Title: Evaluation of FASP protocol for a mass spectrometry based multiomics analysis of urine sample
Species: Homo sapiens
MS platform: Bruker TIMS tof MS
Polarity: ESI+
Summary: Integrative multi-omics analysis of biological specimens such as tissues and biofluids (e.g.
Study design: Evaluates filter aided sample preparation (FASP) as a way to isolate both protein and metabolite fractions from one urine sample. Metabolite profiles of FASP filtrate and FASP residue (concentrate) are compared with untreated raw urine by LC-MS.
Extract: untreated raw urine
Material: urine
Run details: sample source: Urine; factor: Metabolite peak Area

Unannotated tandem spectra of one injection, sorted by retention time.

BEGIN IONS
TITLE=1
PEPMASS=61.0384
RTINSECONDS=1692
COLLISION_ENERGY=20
56.1570 100
END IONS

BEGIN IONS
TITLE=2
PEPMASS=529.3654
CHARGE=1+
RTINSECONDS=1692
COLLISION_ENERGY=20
215.0196 100
275.8675 70
315.1718 66
468.8311 58
214.0247 18
273.8710 18
278.7802 18
296.8241 18
315.0598 18
388.3950 18
404.3814 18
425.2965 18
454.4927 18
521.7278 18
END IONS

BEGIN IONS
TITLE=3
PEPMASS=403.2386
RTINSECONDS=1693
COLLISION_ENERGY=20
403.2335 100
260.8194 26
68.9763 13
75.0503 13
102.0200 13
108.0895 13
116.9201 13
129.1729 13
166.1399 13
211.1327 13
255.8405 13
328.0491 13
END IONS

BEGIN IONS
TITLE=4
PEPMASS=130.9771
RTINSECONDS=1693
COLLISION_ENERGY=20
41.3820 100
42.8651 100
50.4513 100
60.1695 100
86.6893 100
109.7610 100
END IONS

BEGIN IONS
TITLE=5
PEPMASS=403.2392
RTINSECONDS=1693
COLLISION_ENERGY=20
227.0355 100
403.2406 83
88.9753 22
112.9537 22
119.0747 22
201.9132 22
233.1555 22
250.1433 22
282.7490 22
309.2395 22
END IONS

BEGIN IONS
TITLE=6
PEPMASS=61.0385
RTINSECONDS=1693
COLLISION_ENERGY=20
43.9824 100
END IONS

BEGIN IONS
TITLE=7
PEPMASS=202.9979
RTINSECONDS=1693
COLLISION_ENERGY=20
133.0475 100
59.0480 60
144.9900 58
94.0202 13
121.9041 13
161.8848 13
190.9182 13
END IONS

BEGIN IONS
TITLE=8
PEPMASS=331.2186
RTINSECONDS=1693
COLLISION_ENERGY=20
331.2198 100
55.9379 52
193.9092 48
83.0210 34
42.0415 33
102.9458 33
168.9248 30
180.9178 30
131.9761 29
239.1067 29
57.0697 27
45.9630 7
119.9373 7
126.9531 7
174.7856 7
228.9508 7
256.1448 7
308.3640 7
END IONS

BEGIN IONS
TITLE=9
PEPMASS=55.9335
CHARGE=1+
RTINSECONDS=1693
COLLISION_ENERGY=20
55.9324 100
40.3531 14
48.9180 14
49.9168 14
53.7315 14
END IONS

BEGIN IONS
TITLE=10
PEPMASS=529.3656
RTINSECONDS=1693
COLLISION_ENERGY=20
43.0524 100
356.8165 74
46.0364 69
335.2566 64
149.0954 59
379.2829 44
135.0788 43
291.2263 43
390.9144 36
75.0721 15
129.8454 15
130.8359 15
207.8025 15
211.8047 15
226.1106 15
255.0643 15
301.8220 15
334.9140 15
368.3230 15
377.0401 15
415.7627 15
423.2214 15
END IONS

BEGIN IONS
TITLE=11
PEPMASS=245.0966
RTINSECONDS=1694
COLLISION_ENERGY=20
43.0534 100
57.0757 77
55.9333 40
47.9620 10
122.9928 10
177.1384 10
END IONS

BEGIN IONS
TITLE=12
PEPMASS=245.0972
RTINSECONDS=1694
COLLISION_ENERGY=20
245.0977 100
57.0687 83
90.9069 57
42.7582 13
43.3346 13
50.0146 13
52.6175 13
64.4138 13
72.5257 13
75.5959 13
89.0227 13
104.7978 13
118.9650 13
188.5325 13
197.3476 13
231.0412 13
END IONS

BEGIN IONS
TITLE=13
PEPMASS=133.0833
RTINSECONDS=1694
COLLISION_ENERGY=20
45.0330 100
71.2119 14
87.2433 14
106.2833 14
END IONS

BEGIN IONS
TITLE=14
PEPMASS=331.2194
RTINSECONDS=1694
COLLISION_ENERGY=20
331.2186 100
58.0786 78
251.0587 73
208.9228 72
55.9329 58
57.0696 50
114.9574 47
161.9088 44
79.0535 39
210.9589 38
270.0175 36
165.8974 28
193.9049 28
113.9742 18
212.7573 10
302.3683 10
312.1651 10
END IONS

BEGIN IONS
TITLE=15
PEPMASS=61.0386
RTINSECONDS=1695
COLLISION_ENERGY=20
43.9832 100
END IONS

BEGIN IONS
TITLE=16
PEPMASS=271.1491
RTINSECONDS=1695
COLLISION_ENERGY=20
195.9658 100
46.0272 96
168.0252 96
56.0201 92
170.9101 77
170.9426 77
151.1091 57
254.2469 51
55.9369 19
124.9880 17
250.2377 17
END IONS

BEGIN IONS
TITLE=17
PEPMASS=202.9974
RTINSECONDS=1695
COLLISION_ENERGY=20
130.0655 100
53.9371 64
148.9881 48
41.0007 13
73.0728 13
176.8038 13
END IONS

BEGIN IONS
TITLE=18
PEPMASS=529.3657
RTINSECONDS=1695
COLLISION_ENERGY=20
45.0332 100
293.8280 83
331.2167 62
176.0628 59
196.8644 55
411.8658 38
95.0272 16
121.9839 16
209.9559 16
227.0806 16
231.9523 16
233.1867 16
237.0548 16
254.8184 16
266.2286 16
338.0392 16
349.0448 16
435.9223 16
436.9467 16
454.7876 16
456.9353 16
483.0193 16
END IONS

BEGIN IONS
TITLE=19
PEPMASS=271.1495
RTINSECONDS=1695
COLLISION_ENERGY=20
254.2465 100
148.9879 94
73.9376 75
210.8655 51
104.9566 49
196.0954 18
END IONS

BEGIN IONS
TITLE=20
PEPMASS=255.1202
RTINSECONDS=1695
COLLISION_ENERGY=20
98.9852 100
134.9618 84
70.0641 76
159.0165 49
66.9383 16
106.0549 16
249.0309 16
END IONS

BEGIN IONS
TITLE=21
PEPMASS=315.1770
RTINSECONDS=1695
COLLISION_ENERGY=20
269.0909 100
131.0028 79
194.9902 77
229.9273 70
167.9152 68
213.0022 67
238.9124 58
233.9839 35
119.9545 16
172.8678 16
173.1572 16
183.9830 16
212.1891 16
235.8826 16
245.9648 16
307.2472 16
END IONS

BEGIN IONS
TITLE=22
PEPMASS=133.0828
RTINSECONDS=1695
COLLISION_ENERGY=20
58.5439 100
41.5074 69
49.2627 69
113.8240 69
131.3398 69
END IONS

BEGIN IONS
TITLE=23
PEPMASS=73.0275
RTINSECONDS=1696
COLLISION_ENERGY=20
55.9313 100
51.2763 18
59.2707 18
67.0643 18
END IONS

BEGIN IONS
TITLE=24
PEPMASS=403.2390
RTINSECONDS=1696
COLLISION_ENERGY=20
201.0519 100
403.2386 87
305.8608 63
84.9566 13
123.1533 13
266.3055 13
342.0591 13
356.1515 13
398.0347 13
END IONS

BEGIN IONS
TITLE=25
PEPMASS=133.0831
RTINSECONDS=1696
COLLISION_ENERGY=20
46.3004 100
56.2536 100
56.4872 100
62.8891 100
99.0322 100
99.2936 100
106.5557 100
114.6337 100
END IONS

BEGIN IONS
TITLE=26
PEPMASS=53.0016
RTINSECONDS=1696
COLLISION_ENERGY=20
48.1276 100
51.1953 100
END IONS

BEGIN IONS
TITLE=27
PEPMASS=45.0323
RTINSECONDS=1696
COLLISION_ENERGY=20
43.9408 100
END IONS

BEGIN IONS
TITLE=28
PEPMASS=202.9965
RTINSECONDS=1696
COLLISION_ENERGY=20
56.9408 100
44.9985 20
72.0219 20
160.0463 20
END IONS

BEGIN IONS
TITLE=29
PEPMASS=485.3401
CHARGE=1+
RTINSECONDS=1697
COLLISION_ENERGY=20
135.0787 100
121.0642 93
161.1175 65
247.2011 56
133.0815 41
165.0878 41
177.1087 41
341.1940 37
424.9657 35
379.6693 12
68.0124 11
160.9782 11
197.9132 11
203.2129 11
336.0194 11
426.6979 11
427.2500 11
445.6600 11
END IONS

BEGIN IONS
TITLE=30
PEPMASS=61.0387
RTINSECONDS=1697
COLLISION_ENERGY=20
55.3168 100
END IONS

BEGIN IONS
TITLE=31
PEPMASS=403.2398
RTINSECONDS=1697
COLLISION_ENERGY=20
403.2407 100
164.0335 84
258.8237 62
50.9886 16
66.0974 16
76.9935 16
102.1089 16
104.0108 16
204.8585 16
212.0976 16
255.9235 16
286.1659 16
327.9723 16
343.8958 16
392.0680 16
END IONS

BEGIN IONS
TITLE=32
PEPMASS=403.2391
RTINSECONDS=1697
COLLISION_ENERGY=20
199.8908 100
73.9933 26
113.0740 26
151.9512 26
164.1927 26
202.8949 26
227.8866 26
316.7527 26
END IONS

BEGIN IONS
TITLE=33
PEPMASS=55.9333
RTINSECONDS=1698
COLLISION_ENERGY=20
42.5221 100
45.0322 100
46.1187 100
52.0354 100
END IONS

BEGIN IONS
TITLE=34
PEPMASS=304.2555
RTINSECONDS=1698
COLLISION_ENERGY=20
245.9126 100
231.9382 88
213.9577 85
199.9771 55
159.9290 30
43.9170 27
124.1039 27
149.1549 27
171.8237 27
175.8688 27
199.8993 27
256.0719 27
260.8348 27
269.0209 27
END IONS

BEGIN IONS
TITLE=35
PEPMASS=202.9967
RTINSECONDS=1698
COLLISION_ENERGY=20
70.0651 100
56.9454 92
64.0787 25
96.8700 25
END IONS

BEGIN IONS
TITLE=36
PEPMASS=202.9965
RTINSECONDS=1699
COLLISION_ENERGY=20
58.9950 100
56.9416 81
62.9190 17
108.1058 17
113.1141 17
134.9268 17
172.8636 17
181.1098 17
185.8831 17
END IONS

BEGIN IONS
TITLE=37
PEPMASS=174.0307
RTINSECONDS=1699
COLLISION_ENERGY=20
55.9922 100
74.0758 100
159.8435 100
169.9171 100
END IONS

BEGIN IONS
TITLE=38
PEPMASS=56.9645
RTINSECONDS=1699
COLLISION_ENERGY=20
56.9679 100
57.7630 28
97.2060 28
102.2789 28
108.0225 28
123.0730 28
127.8046 28
144.2210 28
168.4615 28
175.0818 28
180.4336 28
223.2458 28
224.7277 28
267.3119 28
288.0434 28
304.3448 28
357.2914 28
386.4553 28
409.6291 28
411.4666 28
437.0782 28
483.1022 28
END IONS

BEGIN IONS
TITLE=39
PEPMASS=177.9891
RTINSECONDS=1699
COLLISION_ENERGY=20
72.9546 100
105.1424 100
106.1342 100
113.8642 100
114.1512 100
END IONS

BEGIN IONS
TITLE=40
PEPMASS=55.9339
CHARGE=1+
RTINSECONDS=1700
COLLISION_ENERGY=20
55.9346 100
55.9546 14
END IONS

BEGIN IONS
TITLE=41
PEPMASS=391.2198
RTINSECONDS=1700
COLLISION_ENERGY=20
311.0217 100
136.0446 86
368.9238 54
331.2218 48
61.0369 44
293.0398 20
87.9612 18
109.8746 18
169.9007 18
205.2141 18
226.0609 18
250.8348 18
251.8165 18
348.9802 18
367.3192 18
372.7735 18
END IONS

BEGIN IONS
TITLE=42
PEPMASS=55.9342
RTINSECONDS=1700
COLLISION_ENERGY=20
55.9332 100
END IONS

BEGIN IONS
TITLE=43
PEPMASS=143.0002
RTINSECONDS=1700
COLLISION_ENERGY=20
84.9596 100
40.2314 16
41.9399 16
42.8240 16
51.6732 16
69.5138 16
74.8163 16
100.6404 16
123.6911 16
126.4436 16
138.1887 16
END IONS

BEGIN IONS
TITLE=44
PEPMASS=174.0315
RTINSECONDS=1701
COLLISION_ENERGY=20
63.0001 100
45.9396 56
59.0676 56
68.8784 56
109.9438 56
138.0668 56
END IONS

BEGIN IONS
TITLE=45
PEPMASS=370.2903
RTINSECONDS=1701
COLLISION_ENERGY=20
45.0335 100
121.0630 55
67.0542 34
189.1629 30
161.1215 29
61.0384 28
346.8722 20
227.1231 17
228.1284 16
201.8672 13
263.9297 11
46.9572 6
52.0025 6
77.9674 6
102.9875 6
153.1743 6
264.8302 6
294.7913 6
330.0306 6
347.7305 6
354.0664 6
END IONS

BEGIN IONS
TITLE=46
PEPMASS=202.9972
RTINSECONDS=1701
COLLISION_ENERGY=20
57.9342 100
102.0911 98
57.9543 16
161.0181 16
190.1545 16
END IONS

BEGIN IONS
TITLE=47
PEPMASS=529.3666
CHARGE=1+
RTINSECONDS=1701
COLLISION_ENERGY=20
57.0698 100
133.0821 61
117.0681 33
48.0077 13
77.9230 13
83.0565 13
98.1333 13
118.1145 13
118.8519 13
139.1215 13
139.9049 13
144.0436 13
193.9685 13
195.9370 13
252.9352 13
275.9584 13
467.2671 13
472.3772 13
513.1830 13
END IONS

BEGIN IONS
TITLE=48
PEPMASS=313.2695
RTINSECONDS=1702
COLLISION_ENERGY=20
253.2131 100
130.9963 82
313.2661 60
122.9583 56
57.9340 46
45.0322 18
50.9459 18
59.0700 18
76.0804 18
78.0118 18
85.9445 18
131.0067 18
181.0802 18
END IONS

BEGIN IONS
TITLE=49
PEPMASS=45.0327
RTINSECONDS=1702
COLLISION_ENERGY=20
42.5682 100
END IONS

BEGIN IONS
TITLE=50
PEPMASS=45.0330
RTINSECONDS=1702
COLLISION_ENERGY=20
41.8748 100
END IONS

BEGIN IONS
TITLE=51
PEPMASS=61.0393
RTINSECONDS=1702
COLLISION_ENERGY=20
47.8684 100
END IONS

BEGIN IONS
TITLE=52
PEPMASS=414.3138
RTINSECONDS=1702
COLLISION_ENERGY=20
71.0835 100
227.1259 71
337.1736 63
272.1599 45
68.0695 14
108.0372 14
113.0740 14
206.9153 14
214.2455 14
224.9021 14
301.7892 14
302.9261 14
319.1460 14
331.3682 14
360.2207 14
360.9102 14
END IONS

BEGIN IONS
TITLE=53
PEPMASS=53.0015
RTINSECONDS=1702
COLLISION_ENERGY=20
53.0000 100
43.1186 20
END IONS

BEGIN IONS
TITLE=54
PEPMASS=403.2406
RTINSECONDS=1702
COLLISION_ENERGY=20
403.2390 100
261.9331 30
333.0974 21
80.0490 10
80.9826 10
88.0437 10
134.1793 10
145.1890 10
146.8413 10
223.1519 10
259.1495 10
291.1541 10
340.7552 10
END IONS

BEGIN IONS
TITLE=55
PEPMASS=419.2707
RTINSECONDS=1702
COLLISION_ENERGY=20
419.2738 100
255.8534 75
80.9446 67
362.1799 58
73.0406 17
175.0070 17
196.0844 17
226.2571 17
226.8675 17
308.1460 17
316.8366 17
340.8248 17
368.7907 17
372.0365 17
385.3932 17
399.0074 17
409.9314 17
END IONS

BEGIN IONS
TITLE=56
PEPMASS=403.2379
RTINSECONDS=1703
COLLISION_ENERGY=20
56.0477 100
299.9514 70
403.2396 70
180.0960 17
267.8106 17
295.3096 17
313.0043 17
365.0334 17
375.3878 17
381.9574 17
400.4025 17
END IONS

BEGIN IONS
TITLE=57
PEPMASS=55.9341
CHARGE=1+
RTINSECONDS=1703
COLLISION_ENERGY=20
43.5262 100
43.8254 100
45.2265 100
46.8302 100
END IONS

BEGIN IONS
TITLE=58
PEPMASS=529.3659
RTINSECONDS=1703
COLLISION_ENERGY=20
121.0636 100
87.0436 93
45.0428 56
219.0807 53
82.0725 15
100.1238 15
120.9861 15
145.8450 15
178.1817 15
237.9073 15
302.8714 15
309.1013 15
323.6911 15
339.2887 15
350.3821 15
437.2392 15
440.8453 15
466.9886 15
480.5871 15
489.2014 15
END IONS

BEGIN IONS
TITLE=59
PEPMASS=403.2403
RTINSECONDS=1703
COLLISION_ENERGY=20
403.2408 100
327.2113 24
98.0306 12
168.8044 12
243.8986 12
247.1494 12
257.2327 12
277.7105 12
290.7948 12
299.9980 12
302.9644 12
317.3180 12
337.1555 12
393.6880 12
END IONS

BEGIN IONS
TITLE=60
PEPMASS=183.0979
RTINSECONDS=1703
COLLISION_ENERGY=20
58.1291 100
66.1907 100
68.6699 100
95.5811 100
96.8886 100
107.5672 100
140.5116 100
164.2813 100
168.4758 100
171.1136 100
174.8698 100
END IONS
